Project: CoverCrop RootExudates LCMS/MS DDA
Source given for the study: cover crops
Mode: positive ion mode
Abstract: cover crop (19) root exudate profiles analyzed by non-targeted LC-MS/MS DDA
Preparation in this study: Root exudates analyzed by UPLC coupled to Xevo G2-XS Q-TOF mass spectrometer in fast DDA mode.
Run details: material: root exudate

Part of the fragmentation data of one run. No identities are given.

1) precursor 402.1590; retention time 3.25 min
145.031  60%
159.120  23%
162.040  15%
177.054  100%
201.996  22%
205.080  21%
219.069  14%
224.149  14%
257.106  13%
263.081  13%
287.111  16%
308.104  13%
314.008  12%
342.168  21%
345.155  16%
351.106  15%
358.202  44%
358.213  20%
384.166  26%
384.181  15%
385.169  16%
385.185  27%

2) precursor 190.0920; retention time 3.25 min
90.057  32%
108.082  13%
115.052  26%
116.056  17%
118.069  26%
121.080  16%
130.063  11%
131.073  20%
132.079  30%
135.090  18%
144.081  37%
146.096  59%
147.077  15%
147.104  50%
147.120  24%
148.111  100%
162.095  57%
172.116  19%
173.144  23%
174.101  14%
175.115  11%
188.148  13%

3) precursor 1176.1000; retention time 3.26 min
813.270  14%
813.303  10%
1106.364  23%
1110.355  13%
1115.712  40%
1116.034  17%
1116.101  16%
1155.081  10%
1164.374  18%
1164.766  18%
1166.116  11%
1166.739  12%
1167.076  17%
1169.690  10%
1169.742  29%
1170.065  100%
1170.407  89%
1170.703  47%
1170.748  74%
1171.070  52%
1171.397  38%
1171.732  25%

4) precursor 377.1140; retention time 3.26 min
135.087  2%
175.114  3%
203.075  4%
221.060  2%
261.136  3%
275.123  6%
279.173  2%
319.137  100%
319.168  3%
320.139  11%
320.157  6%
331.136  4%

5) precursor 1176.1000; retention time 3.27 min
1106.071  12%
1106.709  24%
1110.711  11%
1115.380  20%
1115.709  31%
1116.028  34%
1116.068  29%
1116.368  36%
1116.721  11%
1132.413  10%
1164.057  14%
1164.705  17%
1164.738  31%
1167.065  18%
1169.732  22%
1170.065  100%
1170.367  31%
1170.401  80%
1170.445  19%
1170.738  96%
1171.058  61%
1171.385  25%

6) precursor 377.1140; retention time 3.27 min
225.040  3%
275.109  4%
276.115  2%
319.136  100%
320.131  5%
320.147  7%
331.180  3%

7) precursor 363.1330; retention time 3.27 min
119.086  12%
127.129  13%
164.101  14%
211.070  12%
216.089  28%
224.083  12%
225.056  14%
231.097  30%
242.087  11%
266.099  11%
275.104  14%
275.116  13%
281.157  12%
292.194  21%
305.158  100%
305.176  32%
306.170  26%
313.057  12%
319.137  35%
324.095  14%
345.152  13%
363.132  13%

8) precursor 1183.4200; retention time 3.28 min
869.299  14%
1105.080  31%
1105.393  38%
1123.373  21%
1124.682  14%
1144.038  14%
1150.071  32%
1154.424  15%
1159.731  34%
1160.048  22%
1160.072  43%
1160.386  23%
1174.386  13%
1175.093  14%
1175.387  18%
1176.104  32%
1177.395  17%
1178.384  22%
1178.738  100%
1179.031  25%
1179.079  81%
1179.412  27%

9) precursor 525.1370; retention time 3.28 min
129.105  6%
155.073  6%
181.051  8%
213.116  5%
213.125  12%
216.055  8%
217.050  27%
227.112  10%
274.076  6%
287.058  5%
317.140  5%
331.076  5%
331.098  100%
331.120  8%
350.179  5%
379.095  32%
379.115  35%
380.098  13%
401.233  5%
410.961  5%
445.175  12%
464.131  5%

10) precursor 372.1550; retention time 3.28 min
89.060  7%
98.065  11%
103.041  100%
103.079  21%
104.045  12%
148.120  9%
163.090  8%
180.101  8%
203.037  9%
210.145  10%
228.187  7%
230.123  8%
238.113  9%
242.056  8%
243.996  8%
250.069  7%
259.152  8%
260.161  7%
307.111  11%
308.089  13%
309.148  12%
355.163  10%

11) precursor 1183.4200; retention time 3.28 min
239.110  30%
629.200  28%
1104.409  27%
1105.071  57%
1105.359  33%
1105.696  45%
1123.356  30%
1123.394  43%
1150.367  32%
1150.409  75%
1159.410  86%
1159.720  62%
1160.056  58%
1173.402  27%
1174.072  38%
1177.042  26%
1178.423  34%
1178.706  36%
1178.747  100%
1179.060  51%
1179.412  79%
1179.738  39%

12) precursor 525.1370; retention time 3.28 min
162.040  5%
169.051  4%
185.033  9%
185.044  10%
199.049  3%
214.117  3%
217.051  16%
221.186  4%
240.017  5%
244.132  4%
258.104  4%
308.168  9%
331.100  100%
331.122  15%
332.109  8%
379.104  33%
425.187  4%
437.194  4%

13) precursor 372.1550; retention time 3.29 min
87.043  31%
103.040  100%
121.082  14%
128.066  9%
133.090  9%
137.098  9%
182.156  12%
185.067  12%
189.139  10%
196.168  10%
210.163  10%
211.150  12%
229.148  14%
230.101  16%
238.069  10%
241.116  10%
251.165  10%
256.016  9%
309.142  21%
338.212  10%
341.256  9%
354.047  10%

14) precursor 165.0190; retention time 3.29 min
80.050  5%
84.962  3%
96.000  5%
96.008  9%
106.066  3%
107.048  3%
109.010  3%
118.060  3%
123.015  9%
123.021  4%
124.019  3%
124.027  7%
131.061  3%
150.026  100%
151.029  10%

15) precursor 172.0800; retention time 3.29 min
72.936  18%
72.943  6%
90.979  5%
91.054  29%
102.048  8%
104.057  6%
115.053  10%
116.062  11%
126.053  10%
128.064  9%
129.074  15%
130.065  25%
142.071  7%
144.058  7%
145.056  9%
154.168  6%
155.063  6%
156.083  14%
156.091  5%
157.088  100%
158.092  24%
170.092  6%

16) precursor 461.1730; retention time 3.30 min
165.066  20%
209.059  23%
211.081  35%
216.036  32%
235.031  31%
238.957  25%
251.063  20%
261.149  27%
287.002  23%
291.027  27%
301.071  21%
307.177  20%
321.074  33%
333.079  88%
367.085  50%
370.084  30%
389.088  34%
391.098  35%
401.088  22%
415.142  23%
421.108  22%
461.170  100%

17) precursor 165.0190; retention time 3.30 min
80.053  4%
83.064  2%
91.060  3%
92.049  4%
96.006  5%
106.053  5%
109.011  3%
110.013  2%
118.055  3%
120.081  3%
123.015  11%
124.015  5%
124.023  7%
150.026  100%
151.037  3%

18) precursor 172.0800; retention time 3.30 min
71.933  3%
72.934  3%
89.936  5%
89.941  6%
91.053  10%
91.059  5%
112.963  3%
115.051  5%
115.060  3%
116.051  4%
116.064  7%
128.068  5%
129.066  7%
129.071  3%
130.063  14%
130.082  6%
144.051  5%
145.090  3%
156.080  17%
156.095  4%
157.089  100%
170.101  5%

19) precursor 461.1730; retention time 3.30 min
84.044  30%
122.101  27%
147.045  30%
154.061  25%
175.036  34%
193.050  25%
195.053  38%
217.047  48%
222.972  27%
231.072  40%
281.046  34%
295.054  40%
303.078  35%
333.081  100%
342.054  28%
354.127  28%
379.838  28%
402.210  31%
420.135  27%
429.081  33%
431.130  34%
443.037  28%

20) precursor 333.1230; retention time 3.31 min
84.959  12%
96.046  6%
121.098  7%
132.079  6%
159.080  8%
173.098  7%
175.038  9%
187.126  11%
190.049  6%
204.981  100%
205.117  6%
205.986  8%
222.060  9%
233.135  11%
234.077  9%
252.105  9%
275.091  6%
287.119  7%
293.138  8%
316.157  12%
316.229  24%
323.184  11%

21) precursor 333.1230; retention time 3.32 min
117.007  12%
119.093  18%
121.089  6%
149.064  5%
157.970  6%
160.990  18%
181.071  5%
195.124  9%
203.081  11%
204.983  100%
205.126  5%
208.136  7%
214.068  7%
215.073  8%
237.166  8%
247.077  8%
258.076  8%
275.012  8%
275.114  6%
293.096  6%
293.144  8%
316.225  76%

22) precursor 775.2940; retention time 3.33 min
147.047  5%
160.063  3%
270.152  2%
308.120  3%
415.105  2%
505.214  3%
523.551  3%
531.074  3%
568.147  4%
595.693  4%
601.790  3%
623.093  3%
649.105  6%
657.193  4%
669.162  11%
698.223  3%
712.142  5%
724.289  3%
730.077  2%
746.355  4%
766.714  3%
775.300  100%

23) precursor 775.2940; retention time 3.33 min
97.028  3%
115.043  5%
181.063  4%
209.080  5%
260.096  3%
276.118  3%
323.120  4%
333.234  3%
409.194  3%
489.274  6%
576.678  6%
589.667  27%
598.504  3%
600.105  4%
617.125  4%
638.841  4%
676.600  5%
684.228  4%
707.130  4%
756.327  4%
771.330  5%
775.302  100%

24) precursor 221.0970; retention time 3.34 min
78.038  22%
97.046  11%
97.077  8%
105.036  7%
108.073  8%
116.067  8%
119.053  12%
121.006  7%
121.036  42%
121.045  91%
121.092  9%
122.043  8%
132.022  17%
136.112  8%
139.051  100%
140.083  9%
145.067  8%
147.041  14%
147.056  9%
160.015  15%
174.023  8%
206.078  8%

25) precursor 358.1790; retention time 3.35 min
87.047  18%
89.056  22%
89.062  87%
103.035  23%
103.042  100%
103.072  11%
124.092  10%
131.073  19%
133.084  56%
152.058  11%
181.049  9%
200.976  10%
218.053  14%
226.119  11%
229.017  10%
245.218  14%
257.042  17%
257.192  9%
298.137  17%
322.083  18%
340.158  23%
358.183  23%

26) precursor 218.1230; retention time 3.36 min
95.063  4%
97.070  3%
105.037  4%
120.083  32%
121.089  100%
122.091  4%
125.100  2%
130.043  4%
141.009  3%
160.110  3%
161.025  2%
174.124  2%
175.100  2%
200.145  5%
201.049  3%

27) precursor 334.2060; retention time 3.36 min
102.060  6%
133.067  20%
133.087  6%
173.098  9%
178.125  12%
184.137  6%
193.131  8%
195.130  7%
216.151  6%
218.151  6%
240.184  6%
261.197  8%
270.220  6%
274.186  7%
275.203  10%
288.228  11%
298.214  12%
298.231  6%
300.215  6%
316.227  100%
317.219  6%
317.237  19%

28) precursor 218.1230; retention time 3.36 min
91.052  3%
106.070  2%
118.918  3%
120.082  25%
121.089  100%
122.094  5%
132.085  2%
141.013  2%
149.102  2%
158.076  3%
160.122  2%
172.112  4%
174.062  2%

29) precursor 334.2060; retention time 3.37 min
97.101  5%
102.058  16%
105.069  6%
110.068  10%
137.025  5%
140.112  6%
145.004  6%
157.098  12%
176.010  8%
181.072  7%
190.089  6%
191.132  5%
257.185  6%
266.171  5%
273.198  6%
275.193  10%
275.204  8%
276.203  7%
281.203  7%
298.217  12%
316.228  100%
317.230  30%

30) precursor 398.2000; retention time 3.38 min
116.074  16%
116.081  13%
131.135  12%
132.104  11%
136.080  11%
160.093  11%
160.098  22%
176.130  16%
176.136  37%
203.039  18%
204.122  28%
204.131  23%
221.168  19%
229.056  11%
248.150  12%
248.161  14%
292.169  15%
339.100  19%
341.117  100%
353.095  16%
380.226  28%
381.139  11%
